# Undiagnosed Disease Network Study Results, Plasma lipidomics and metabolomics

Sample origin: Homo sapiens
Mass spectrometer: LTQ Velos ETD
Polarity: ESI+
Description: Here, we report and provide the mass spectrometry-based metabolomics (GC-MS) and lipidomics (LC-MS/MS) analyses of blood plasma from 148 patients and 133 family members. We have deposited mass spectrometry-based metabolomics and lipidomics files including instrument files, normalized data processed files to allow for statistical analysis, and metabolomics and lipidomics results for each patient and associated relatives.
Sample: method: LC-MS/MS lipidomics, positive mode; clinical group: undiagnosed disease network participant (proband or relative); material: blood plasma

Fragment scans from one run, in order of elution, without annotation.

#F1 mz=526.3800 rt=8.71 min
104.1066 4
184.0729 100
185.0765 39
186.0773 28
526.3748 14

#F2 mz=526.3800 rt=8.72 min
124.9510 2
184.0944 94
185.0718 36
186.0686 20
327.1779 3
506.4423 4
507.4398 43
508.3997 100
509.3969 8

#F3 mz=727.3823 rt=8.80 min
104.9922 8
126.0654 5
135.8686 5
156.9749 6
245.0803 5
270.0024 5
327.2263 100
328.2303 25
431.8943 5
438.3246 5
479.9734 5
489.6747 5
490.9415 5
512.1398 5
613.2639 9
643.5355 6

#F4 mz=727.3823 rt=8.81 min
184.2297 3
327.2520 100
328.2638 22
329.3714 2
363.2197 2
378.9872 2
582.4245 2
585.7769 3
607.5979 3
609.7470 3
629.4611 7
640.1008 2
642.3752 7
644.5705 6
645.4655 6
661.3453 3
667.5032 12
668.5972 15
669.4897 43
683.6464 3
685.5104 5
689.4451 3
690.5481 2
691.4751 14
707.3660 2
708.7265 2
709.3978 5
710.4886 3
714.2639 3

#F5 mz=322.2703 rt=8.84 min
321.1147 1
321.1644 2
321.2094 61
322.1702 1
322.2133 14
322.2708 100
322.3516 1
322.3702 1

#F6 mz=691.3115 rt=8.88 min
184.0728 21
185.0764 1
327.2263 4
691.3115 100

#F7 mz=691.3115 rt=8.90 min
184.0284 100
185.0939 5
301.1147 3
327.2413 30
387.1751 2
409.0814 2
413.1977 10
571.2775 3
592.6529 3
606.4160 3
630.8685 5
631.5854 12
632.5704 6
633.4922 20
635.2141 3
655.1981 4
661.3936 6
672.5520 4
673.4304 32
674.4005 23
682.1500 10

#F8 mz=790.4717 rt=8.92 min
124.9991 17
133.0857 23
169.0256 9
169.8788 7
184.0723 16
195.8698 5
227.1990 6
241.0691 6
327.2267 100
328.2296 17
388.0604 5
403.2133 11
449.4742 7
485.2166 45
486.2230 12
494.9962 6
625.4437 13
646.8036 7
649.5065 6
687.4884 8
707.4494 76
708.4496 40
727.0375 6
775.8856 6
780.4155 6

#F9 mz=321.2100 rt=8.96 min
95.1342 4
107.1213 4
109.1486 3
122.9964 11
133.1706 19
149.0871 6
151.1572 3
167.0297 3
169.2032 3
171.1415 3
177.1480 12
179.0290 4
191.1919 8
195.1155 74
206.2028 3
209.2160 9
211.1506 3
215.2100 9
222.8808 10
233.2377 16
235.1908 5
237.1432 11
251.1952 4
261.0991 17
265.1857 32
275.3075 3
276.1043 3
277.0876 3
278.2763 7
279.1592 16
280.0748 12
285.1569 13
293.1679 8
303.0826 100
304.0195 45
312.2978 4

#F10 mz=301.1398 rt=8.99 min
245.1375 6
283.2605 100
284.3255 34

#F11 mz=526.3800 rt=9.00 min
104.1066 38
105.1099 11
184.0730 100
185.0766 34
186.0773 18
507.3630 8
508.3654 10
526.3760 22

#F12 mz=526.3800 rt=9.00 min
184.1276 25
185.0938 7
507.4239 100
508.2722 27

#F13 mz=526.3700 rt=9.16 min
104.1066 46
105.1099 15
106.1104 2
184.0729 100
185.0764 38
186.0772 25
343.3121 3
508.3654 13
526.3759 35

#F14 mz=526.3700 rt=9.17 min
184.0611 25
185.0645 9
186.0527 5
506.4512 4
507.4273 50
508.3990 100
509.1062 4

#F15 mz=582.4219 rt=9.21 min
283.2206 21
284.0733 3
298.0377 2
353.3432 5
354.1900 10
403.2995 2
523.2557 5
524.4036 27
525.4292 9
526.3207 37
527.2940 4
563.3890 3
564.5284 13
565.4177 100
573.2670 4
573.9116 3

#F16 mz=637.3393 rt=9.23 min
165.0308 13
229.0983 2
239.0829 2
241.0621 7
297.1245 12
353.1870 99
469.1544 2
525.2183 25
581.2801 100
637.3404 98

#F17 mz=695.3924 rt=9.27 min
164.9215 2
184.0728 7
278.7120 2
307.2583 4
308.2671 5
309.2760 2
321.2018 2
353.1866 19
385.8341 2
525.2117 4
581.2785 34
637.3394 100
695.3899 27

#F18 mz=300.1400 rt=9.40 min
111.1516 3
156.1589 3
186.1709 5
204.2460 3
240.1699 5
242.1301 4
244.2167 7
259.1103 11
282.3361 36
283.3008 100

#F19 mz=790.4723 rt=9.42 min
184.1138 3
221.2007 2
226.1566 2
227.2652 3
309.2787 7
310.1764 2
313.2839 3
353.1758 3
358.3377 3
384.7883 2
491.4638 2
547.3687 3
549.5450 4
591.3929 19
605.6783 15
612.2395 2
633.0774 2
656.6617 2
672.6797 3
684.7000 3
685.8357 2
692.3285 4
705.2799 8
708.5935 4
716.4275 4
728.4449 6
729.7004 9
730.5596 10
731.6831 4
732.6007 8
746.3243 3
754.4200 4
755.6511 5
758.7343 2
772.5738 100
773.7059 67

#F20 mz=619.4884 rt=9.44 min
337.2176 4
338.3696 3
339.2659 100
340.3367 6
559.4283 2
600.7068 3
601.5919 9

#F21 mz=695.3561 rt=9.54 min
308.2036 3
309.1359 4
395.1738 3
425.1413 5
434.0950 3
437.4371 4
457.1385 9
471.4007 6
472.6870 6
521.3107 5
555.1888 4
575.5618 9
605.2754 4
610.2338 7
613.3845 11
614.5212 5
620.9951 8
623.3960 4
632.1401 6
635.2910 17
637.3754 100
638.2431 4
639.2263 4
649.2660 7
651.7778 5
657.1526 5
659.2592 16
660.6840 3
665.4512 10
676.8853 15
677.5366 22
678.4963 28
680.7283 21
683.1791 16
683.8406 5
686.8143 9

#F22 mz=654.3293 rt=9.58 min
99.0259 3
164.9201 2
310.2815 3
329.0963 9
330.0998 8
352.9995 2
386.1615 2
409.0623 9
410.0653 7
486.0946 3
541.1557 15
542.1593 47
597.2183 15
598.2215 100
637.3037 6

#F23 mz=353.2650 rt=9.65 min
95.0944 3
109.0622 8
121.0434 4
123.0582 15
125.1668 4
129.1176 4
139.1125 4
159.1792 5
165.1132 8
166.1321 4
168.1687 3
172.0995 4
177.1233 7
193.0554 9
207.1765 4
218.1848 5
219.0826 7
221.2711 8
225.1823 8
226.8837 7
237.9642 3
261.3073 8
265.0885 7
271.0436 3
273.1307 13
279.1861 22
282.2943 9
284.1016 7
292.9854 29
295.1584 8
309.3679 12
317.2650 19
318.2115 4
335.3357 100
336.2796 18
338.3733 3

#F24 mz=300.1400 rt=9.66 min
95.1112 15
102.1075 15
114.0957 18
133.1209 12
135.0982 8
151.1635 6
196.8657 8
207.1404 44
211.2545 11
240.0703 33
248.0548 8
253.9200 5
258.1132 36
259.1629 51
261.8790 14
268.1645 10
282.2468 100
284.0820 33

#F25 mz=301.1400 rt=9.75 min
83.0796 5
137.1696 5
139.1488 8
189.2333 8
198.1857 8
201.1812 11
240.2167 38
241.1552 28
243.0823 6
245.1707 64
255.2505 10
259.0987 21
260.0651 16
271.0797 11
282.3418 8
283.3272 100

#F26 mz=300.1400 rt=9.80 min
71.9395 4
80.9387 5
135.0986 5
142.9499 6
186.1534 7
199.1123 6
208.1901 4
225.1892 4
226.2799 7
237.2006 2
240.0095 15
240.9848 7
242.0412 3
259.0186 7
282.3249 25
283.3425 100

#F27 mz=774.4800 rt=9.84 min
265.2658 12
309.2432 14
431.3962 9
565.3779 25
568.2809 10
598.1129 11
623.5391 15
634.4541 12
654.2860 15
655.4326 14
658.3955 9
659.2748 9
671.3931 14
672.2997 9
676.6439 12
689.3947 32
690.3179 12
692.4299 34
693.4045 38
697.4843 8
705.9871 12
714.5408 53
715.6772 23
716.5051 55
718.3879 73
728.3973 22
730.3151 37
731.3278 14
736.3469 24
738.1942 10
739.8139 11
742.4991 14
755.7926 28
756.5309 89
757.6542 100
763.5388 30

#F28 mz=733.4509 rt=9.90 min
191.1804 4
221.1501 5
377.9164 6
453.2454 4
547.3237 5
548.4069 11
554.3709 6
569.1116 8
604.3519 26
605.2423 4
612.8603 8
613.4871 6
621.7133 4
626.0426 4
630.1664 6
635.5305 19
644.2892 7
648.4510 13
651.4333 22
652.3668 5
657.3895 6
660.5285 14
661.4664 4
673.3833 45
675.2002 42
676.1885 4
688.4548 17
691.2415 4
697.4686 46
698.5396 40
707.2877 4
711.2767 11
715.6976 40
716.5697 100
724.8204 8
725.8200 4

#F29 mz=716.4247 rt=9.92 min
151.0213 4
165.1306 3
179.1499 3
184.0861 3
189.1813 3
191.0991 10
207.0992 54
285.1499 9
410.1365 100
426.2351 3
452.2753 3
466.1974 3
503.3176 6
508.1938 10
510.0986 3
546.0042 4
547.3993 9
548.2365 41
604.2923 17
631.3597 3
642.3637 3
656.2862 2
657.4630 3
658.6039 5
659.5031 4
660.3755 35
698.4043 9
699.4865 15

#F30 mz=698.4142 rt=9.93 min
191.1934 5
452.2137 18
508.2475 34
586.2880 10
642.3579 100
681.5764 3

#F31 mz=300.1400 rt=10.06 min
83.0774 12
105.1397 4
106.0981 4
128.1318 17
185.1212 12
189.2147 5
200.0648 10
210.7601 4
225.2011 3
237.1281 2
239.9247 54
241.0714 13
242.0178 11
243.2519 9
244.2047 3
259.3071 13
264.3079 3
265.0815 3
268.0193 2
270.2740 10
271.8544 3
282.2809 91
283.2695 100

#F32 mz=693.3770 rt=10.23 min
117.0937 4
128.9529 9
164.9195 9
184.0720 9
185.1979 5
221.7663 6
241.9169 5
370.8189 4
415.2765 5
438.3699 5
460.1648 5
470.7434 5
595.4034 9
603.4588 5
611.4008 9
635.3516 6
674.3706 20
675.3788 20
675.9738 6
693.3856 100

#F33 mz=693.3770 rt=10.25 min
199.1278 6
283.3390 7
309.2925 5
329.1171 5
387.3232 8
413.0889 7
415.3508 5
505.3122 10
519.2499 6
539.8624 5
541.4476 9
569.5331 7
573.4543 24
577.4355 9
595.3229 16
597.4337 6
608.5887 7
609.6766 5
611.3909 6
617.2838 12
632.3455 9
633.3893 48
634.8245 42
635.4506 100
637.1929 7
640.4822 6
646.1516 7
649.5885 8
651.6108 5
657.4960 14
667.4524 6
674.4846 25
675.4689 89
676.4684 69
683.2336 18
683.8869 6

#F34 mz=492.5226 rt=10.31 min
114.9797 5
132.0064 16
132.9904 2
156.0064 11
173.0328 100
434.4704 13
492.5236 4

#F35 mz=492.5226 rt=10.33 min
114.9486 9
131.9708 11
155.9673 11
172.9800 100
433.4288 5
434.4463 39
474.3758 3

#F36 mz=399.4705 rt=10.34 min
129.0476 4
199.0045 12
224.9934 2
243.0543 2
255.1553 29
273.2509 7
287.2440 2
296.3442 6
299.0948 82
311.2801 41
339.1769 4
341.2888 2
343.0694 5
353.3404 7
358.3804 100
359.0234 4
363.2517 3
381.3075 25
382.2318 4

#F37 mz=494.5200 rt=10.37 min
114.9734 3
116.9498 11
131.9819 4
133.9888 11
156.0084 5
157.9786 12
173.0421 34
174.0366 13
175.0224 100
175.9932 3
434.4187 3
435.5150 21
436.4731 39
476.3087 4

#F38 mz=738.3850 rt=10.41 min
229.0986 5
548.2513 10
549.2542 2
738.3870 100

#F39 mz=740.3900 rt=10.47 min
165.0697 3
184.0852 4
231.2212 2
303.2665 3
309.2875 32
320.0995 2
399.1605 2
406.4962 2
421.0137 5
461.3911 2
462.0942 2
466.3536 3
467.3528 4
485.5454 2
548.2867 21
549.2419 60
550.2900 100
567.3932 3
569.7390 4
573.1605 3
624.5186 2
639.5178 2
654.7153 3
660.7618 2
667.7668 3
680.8597 11
681.5248 46
682.5818 24
698.5298 4
721.6263 11
722.6459 17
723.5493 60
724.2043 4

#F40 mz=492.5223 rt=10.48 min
114.9797 4
132.0063 14
132.9904 2
156.0064 11
173.0329 100
433.4635 2
434.4702 10
492.5231 3
